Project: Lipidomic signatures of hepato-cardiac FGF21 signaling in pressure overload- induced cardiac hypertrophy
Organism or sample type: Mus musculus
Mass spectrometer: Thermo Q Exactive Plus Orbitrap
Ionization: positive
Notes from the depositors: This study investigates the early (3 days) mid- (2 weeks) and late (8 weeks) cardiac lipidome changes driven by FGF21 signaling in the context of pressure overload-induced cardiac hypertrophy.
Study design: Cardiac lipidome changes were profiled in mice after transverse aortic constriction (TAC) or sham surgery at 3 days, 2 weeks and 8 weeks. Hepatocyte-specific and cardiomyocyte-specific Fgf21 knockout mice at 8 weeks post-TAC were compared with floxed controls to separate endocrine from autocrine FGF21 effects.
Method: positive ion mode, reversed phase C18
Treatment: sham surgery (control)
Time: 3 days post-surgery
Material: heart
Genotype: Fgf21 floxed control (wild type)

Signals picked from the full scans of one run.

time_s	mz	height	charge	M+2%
808	441.3611	7.6e4	-	-
808	617.4667	7.3e4	-	-
808	346.3464	7.1e4	-	-
810	341.3043	1.2e6	-	-
810	167.1541	8.4e5	-	-
810	338.3410	3.9e5	-	-
810	849.6871	1.7e5	-	-
812	808.6225	8.6e5	-	-
812	838.6285	7.7e5	1	-
812	424.4870	7.5e5	1	-
812	839.6986	4.1e5	-	-
812	818.6054	2.6e5	-	-
812	542.5658	2.3e5	1	-
812	836.6080	2.0e5	-	-
812	900.7158	1.6e5	-	-
812	601.5192	1.2e5	-	-
813	848.6153	8.0e5	-	-
813	892.6782	5.2e5	1	-
813	162.1276	8.0e4	-	-
816	866.6633	6.8e5	1	-
816	337.2729	4.5e5	-	-
816	603.5342	2.4e5	-	-
816	846.6210	2.4e5	1	-
816	762.6371	1.7e5	-	-
816	522.5970	1.1e5	-	-
818	784.6673	1.8e6	-	-
818	796.5831	7.5e5	-	-
818	638.6081	2.6e5	1	-
818	626.6084	2.5e5	-	-
818	669.5426	2.4e5	-	-
818	694.4961	2.2e5	-	-
818	706.6336	2.1e5	-	-
818	756.6358	1.9e5	-	-
818	692.6181	1.5e5	-	-
820	721.7187	1.6e6	-	-
820	678.6513	1.6e6	-	-
820	868.6789	1.4e6	1	18
820	746.6089	1.0e6	-	-
820	800.6173	7.7e5	-	-
820	744.5911	1.7e5	-	-
822	824.6166	9.8e5	1	-
822	850.6313	4.5e5	1	-
822	811.6669	3.1e5	-	-
822	710.5186	1.0e5	-	-
822	227.2059	9.3e4	-	-
824	909.7075	6.6e5	1	22
824	904.6788	4.3e5	1	-
824	728.5954	1.7e5	-	-
824	849.6802	1.6e5	-	-
824	570.5969	7.6e4	-	-
824	872.6376	7.2e4	-	-
825	732.6267	1.9e5	1	-
825	647.5609	1.6e5	-	-
825	327.0078	7.0e4	-	-
826	833.7095	1.6e6	1	12
826	859.7374	5.7e5	1	-
826	721.5071	4.6e5	1	-
826	826.6296	2.8e5	1	-
826	902.6991	2.0e5	1	-
826	551.6318	1.8e5	-	-
826	784.6237	1.2e5	-	-
826	582.5931	9.3e4	-	-
827	858.6372	3.4e5	-	-
827	707.4914	1.8e5	1	-
827	840.6458	1.1e5	-	-
827	512.5036	9.9e4	-	-
827	623.5034	8.7e4	-	-
827	855.6901	8.6e4	-	-
827	852.6826	8.4e4	-	-
827	684.2032	7.5e4	-	-
828	830.6625	1.4e6	1	14
828	804.6478	6.3e5	1	-
828	876.6845	1.8e5	1	-
828	1026.7514	1.6e5	-	-
828	894.6928	1.3e5	-	-
828	794.6088	1.2e5	-	-
828	1113.8562	8.7e4	-	-
829	680.7031	1.1e6	1	10
829	593.5981	9.2e5	1	8
829	832.6212	8.3e5	1	-
829	808.6213	6.1e5	1	-
829	694.7188	5.9e5	1	-
829	862.6313	3.1e5	-	-
829	651.6511	2.8e5	1	-
829	306.2785	9.8e4	-	-
829	836.6108	8.7e4	-	-
829	618.6191	8.6e4	-	-
830	778.5538	1.4e5	1	-
830	695.4996	9.3e4	-	-
830	908.6440	9.3e4	-	-
831	708.5118	8.2e5	1	-
831	666.6400	8.2e5	1	-
831	742.6202	1.0e5	-	-
831	793.6120	9.2e4	-	-
833	740.6406	1.8e5	-	-
834	722.5275	1.4e6	-	-
834	640.6247	1.0e6	1	-
834	596.5981	6.2e5	1	-
834	810.6362	2.8e5	-	-
836	758.6066	1.7e6	1	-
836	776.6532	1.4e6	1	11
836	732.5911	1.3e6	1	-
836	798.6825	1.2e6	1	-
836	830.7078	6.6e5	-	-
836	820.6643	4.9e5	-	-
836	680.4805	4.8e5	1	11
836	550.6285	4.4e5	-	-
836	780.5884	2.2e5	1	-
836	754.5728	1.9e5	-	-
836	766.6555	1.6e5	-	-
836	589.5668	1.5e5	-	-
836	213.1904	9.9e4	-	-
836	728.6047	8.7e4	-	-
837	624.6405	1.3e6	1	-
837	802.6698	9.2e5	1	11
837	638.6561	6.5e5	1	10
837	736.5433	4.2e5	-	-
837	912.7075	2.2e5	-	-
837	676.6717	2.0e5	-	-
837	834.6354	2.0e5	-	-
837	668.6188	9.7e4	-	-
837	748.5427	9.2e4	-	-
837	685.4360	8.9e4	-	-
837	824.6511	7.9e4	-	-
837	529.4398	7.3e4	-	-
838	721.7185	1.7e6	1	-
838	735.7342	1.1e6	1	-
838	692.6665	1.1e6	1	-
838	656.5945	9.6e5	-	-
838	856.6786	8.5e5	1	13
838	678.6508	6.0e5	-	-
838	693.6871	5.3e5	-	-
838	808.6219	4.0e5	-	-
838	838.6319	3.4e5	-	-
838	690.6874	9.9e4	-	-
838	792.6716	9.8e4	-	-
838	714.5885	7.6e4	-	-
838	490.3010	7.1e4	-	-
838	792.6064	7.1e4	-	-
840	918.6943	8.9e5	1	19
840	723.5309	7.1e5	1	-
840	804.7049	5.2e5	1	-
840	770.6511	9.5e4	-	-
841	841.7146	6.9e5	1	-
841	624.6291	2.3e5	1	-
841	737.5467	2.1e5	1	-
841	626.6471	1.1e5	-	-
841	677.6749	8.3e4	-	-
841	760.6221	6.8e5	1	-
841	596.6091	2.4e5	1	-
841	854.7005	1.2e5	-	-
841	922.6598	1.0e5	-	-
842	184.0732	9.8e5	-	-
842	873.7525	4.1e5	1	-
842	640.5877	3.4e5	-	-
842	844.6605	2.3e5	1	-
842	1002.7509	1.8e5	1	-
842	540.5350	1.5e5	-	-
842	902.7317	1.4e5	-	-
842	623.5033	9.6e4	-	-
842	339.2886	9.1e4	-	-
842	600.4686	7.9e4	-	-
844	772.6240	1.8e6	1	15
844	818.6635	1.4e6	1	-
844	785.6204	1.0e6	-	-
844	197.0806	8.2e5	-	-
844	537.5354	7.3e5	1	-
844	828.6837	7.0e5	1	-
844	666.6034	5.2e5	1	-
844	800.6563	3.3e5	-	-
844	784.6226	2.9e5	-	-
844	746.6422	1.4e5	1	-
844	838.1816	9.3e4	-	-
846	876.6472	5.7e5	-	-
846	473.2646	1.9e5	1	-
847	575.5034	3.0e5	-	-
847	874.6533	1.6e5	1	-
847	866.6609	1.1e5	-	-
849	749.7495	1.8e6	-	-
849	706.6823	1.3e6	-	-
849	670.6107	1.3e6	-	-
849	707.7031	7.9e5	1	-
849	654.6392	6.1e5	-	-
849	894.6947	3.9e5	1	-
849	772.2737	2.6e5	-	-
849	751.7565	2.4e5	-	-
849	784.6664	1.4e5	1	-
849	921.7129	7.8e4	-	-
849	256.2631	7.4e4	-	-
850	1054.7834	4.5e5	1	-
850	828.6479	3.2e5	-	-
850	651.5348	3.0e5	1	-
850	1141.8887	2.7e5	1	-
850	1071.8103	1.8e5	-	-
850	840.6449	7.5e4	-	-
850	330.2274	7.5e4	-	-
850	244.1904	7.5e4	-	-
852	812.6979	1.7e6	1	-
852	802.6332	6.0e5	1	-
852	577.5195	2.1e5	-	-
852	306.2786	2.1e5	-	-
852	1113.8589	1.9e5	-	-
852	1155.9046	1.7e5	1	-
852	1076.7645	1.6e5	-	-
852	610.6135	1.5e5	-	-
852	728.6039	9.7e4	-	-
853	852.6484	8.6e5	1	16
853	878.6639	1.7e5	-	-
853	874.6300	1.4e5	-	-
853	896.7112	1.3e5	1	-
855	735.7348	1.5e6	-	-
855	670.6125	1.4e6	1	-
855	749.7505	1.1e6	1	-
855	706.6831	1.0e6	1	-
855	692.6671	6.3e5	1	-
855	892.6772	1.8e5	1	-
855	836.6545	9.4e4	-	-
856	818.7204	6.4e5	1	-
856	764.5244	1.9e5	1	-
856	1073.8629	8.0e4	-	-
856	840.7022	8.0e4	-	-
857	269.2261	4.7e5	-	-
857	838.6166	2.5e5	-	-
857	656.5828	1.2e5	-	-
857	385.2734	7.5e4	-	-
859	828.6488	6.2e5	1	-
859	850.6299	1.4e5	-	-
859	196.1330	1.2e5	-	-
859	1074.7897	1.0e5	1	-
859	650.6459	5.7e5	1	-
859	851.6982	3.6e5	1	-
859	906.2600	2.3e5	1	66
859	682.5989	1.5e5	-	-
859	152.0705	1.2e5	-	-
860	882.7091	3.2e5	1	-
860	832.6794	2.5e5	1	-
860	846.6380	2.4e5	1	-
860	868.6937	2.2e5	1	-
860	708.6144	1.6e5	1	-
860	793.6136	1.5e5	-	-
860	911.7607	1.3e5	1	-
860	925.7768	9.4e4	-	-
861	624.6301	7.7e5	1	-
861	239.2246	2.0e5	-	-
862	156.1382	9.7e4	-	-
863	858.6951	2.4e5	1	-
863	662.6452	6.2e5	1	-
863	644.6341	2.9e5	1	-
863	1033.7446	2.8e5	1	-
863	1098.8677	1.9e5	-	-
863	575.5036	1.2e5	-	-
865	694.6823	1.2e6	1	-
865	668.6553	1.1e6	1	-
865	577.5192	7.9e5	1	-
865	1028.7892	5.8e5	1	-
865	680.6665	5.4e5	-	-
865	1117.8882	4.4e5	1	-
865	1131.9042	2.7e5	1	-
865	1089.8577	1.5e5	-	-
865	546.4001	1.1e5	-	-
865	358.2222	7.0e4	-	-
865	1030.7824	1.0e6	1	-
865	651.5343	5.9e5	1	-
865	282.2786	4.3e5	-	-
865	786.6373	3.3e5	-	-
865	760.6205	3.0e5	-	-
865	1052.7649	2.9e5	-	-
865	515.4240	2.7e5	1	-
865	406.2795	2.5e5	-	-
865	360.2378	2.3e5	-	-
865	826.7113	1.9e5	-	-
865	462.3058	1.8e5	-	-
865	434.3109	1.7e5	-	-
865	842.6635	1.7e5	-	-
865	830.6995	1.7e5	-	-
865	344.2425	1.6e5	-	-
865	392.2637	1.5e5	-	-
865	394.2796	1.3e5	-	-
865	450.3060	1.3e5	-	-
865	416.2638	1.2e5	-	-
865	474.3059	1.2e5	-	-
865	690.6373	1.2e5	-	-
865	176.1392	1.1e5	-	-
865	337.2729	1.1e5	-	-
865	430.2797	1.1e5	-	-
865	502.3370	1.0e5	-	-
865	529.4400	1.0e5	-	-
865	384.2741	1.0e5	-	-
865	788.5234	9.8e4	-	-
865	532.3484	9.7e4	-	-
865	488.3579	8.9e4	-	-
865	518.3690	8.8e4	-	-
865	316.2114	8.8e4	-	-
865	342.2269	8.6e4	-	-
865	374.2896	8.3e4	-	-
865	432.2591	8.2e4	-	-
865	378.2119	8.0e4	-	-
865	165.0909	7.9e4	-	-
865	372.3467	7.9e4	-	-
865	508.3480	7.7e4	-	-
865	414.3211	7.6e4	-	-
865	372.2376	7.6e4	-	-
865	546.3638	7.4e4	-	-
865	419.2831	7.3e4	-	-
865	186.1852	7.0e4	-	-
868	835.5992	1.4e6	1	-
868	624.6285	1.0e6	1	-
868	841.6800	8.3e5	-	-
868	1056.7974	5.3e5	-	-
868	854.7025	3.2e5	1	-
868	778.5899	2.9e5	-	-
868	804.6857	2.6e5	-	-
868	420.2952	2.1e5	-	-
868	374.2532	2.1e5	-	-
868	151.0751	2.0e5	-	-
868	603.5343	2.0e5	-	-
868	884.7107	1.7e5	1	-
868	362.2530	1.7e5	-	-
868	460.3266	1.6e5	-	-
868	490.3372	1.6e5	-	-
868	831.7022	1.5e5	-	-
868	460.2901	1.5e5	-	-
868	464.3217	1.4e5	-	-
868	448.3265	1.3e5	-	-
868	408.2952	1.3e5	-	-
868	474.3424	1.2e5	-	-
868	402.2483	1.2e5	-	-
868	444.2953	1.2e5	-	-
868	458.3473	1.2e5	-	-
868	195.1855	1.1e5	-	-
868	356.2427	1.1e5	-	-
868	180.1018	1.1e5	-	-
868	334.2215	1.1e5	-	-
868	422.2747	1.1e5	-	-
868	502.3736	1.0e5	-	-
868	227.1751	1.0e5	-	-
868	183.1015	9.8e4	-	-
868	272.2579	9.4e4	-	-
868	476.2852	9.2e4	-	-
868	492.3164	8.1e4	-	-
868	352.2325	7.8e4	-	-
868	236.1643	7.8e4	-	-
868	392.2870	7.7e4	-	-
868	486.3429	7.6e4	-	-
868	504.3161	7.2e4	-	-
868	584.4737	7.1e4	-	-
868	187.1440	7.1e4	-	-
870	502.4114	1.1e5	-	-
870	904.7598	8.2e4	-	-
871	213.1904	1.4e5	-	-
871	788.6531	9.9e4	-	-
871	211.1327	8.4e4	-	-
872	694.6352	2.3e5	-	-
872	668.6192	9.6e4	-	-
873	225.2090	4.8e5	1	32
873	320.2063	1.2e5	-	-
873	1006.7845	8.7e4	-	-
873	252.2279	8.1e4	-	-
873	854.7450	7.1e4	-	-
874	211.1934	4.1e5	-	-
874	786.6602	9.3e4	-	-
875	781.6134	9.9e4	-	-
875	803.5953	9.8e4	-	-
875	238.2123	8.1e4	-	-
876	843.7313	6.1e5	1	15
876	799.6433	5.6e5	1	-
876	638.6451	4.3e5	-	-
876	258.2788	1.3e5	-	-
876	372.2739	1.1e5	-	-
877	608.6342	5.8e5	-	-
877	366.2481	1.4e5	-	-
877	348.2376	1.3e5	-	-
877	227.1275	9.3e4	-	-
877	726.6602	8.0e4	-	-
878	1101.8929	2.6e5	1	-
878	676.6592	2.0e5	-	-
878	346.2218	1.7e5	-	-
878	1115.9085	1.6e5	-	-
878	390.2482	1.5e5	-	-
878	358.2584	1.5e5	-	-
878	684.6131	1.3e5	-	-
878	430.3160	1.2e5	-	-
878	488.3217	1.0e5	-	-
878	634.4530	7.4e4	-	-
879	846.6946	9.4e5	1	14
879	672.6256	6.5e5	-	-
879	1495.9616	6.3e5	1	-
879	1073.8625	1.9e5	-	-
879	764.5230	1.9e5	-	-
879	956.8278	1.6e5	1	-
879	595.4719	1.5e5	-	-
879	416.3003	1.5e5	-	-
879	1014.7875	1.4e5	-	-
879	1127.9089	1.3e5	-	-
879	386.2533	1.2e5	-	-
879	1486.9745	1.2e5	1	-
879	488.3955	1.1e5	-	-
879	348.3255	1.1e5	-	-
879	404.3003	1.0e5	-	-
879	400.2690	1.0e5	-	-
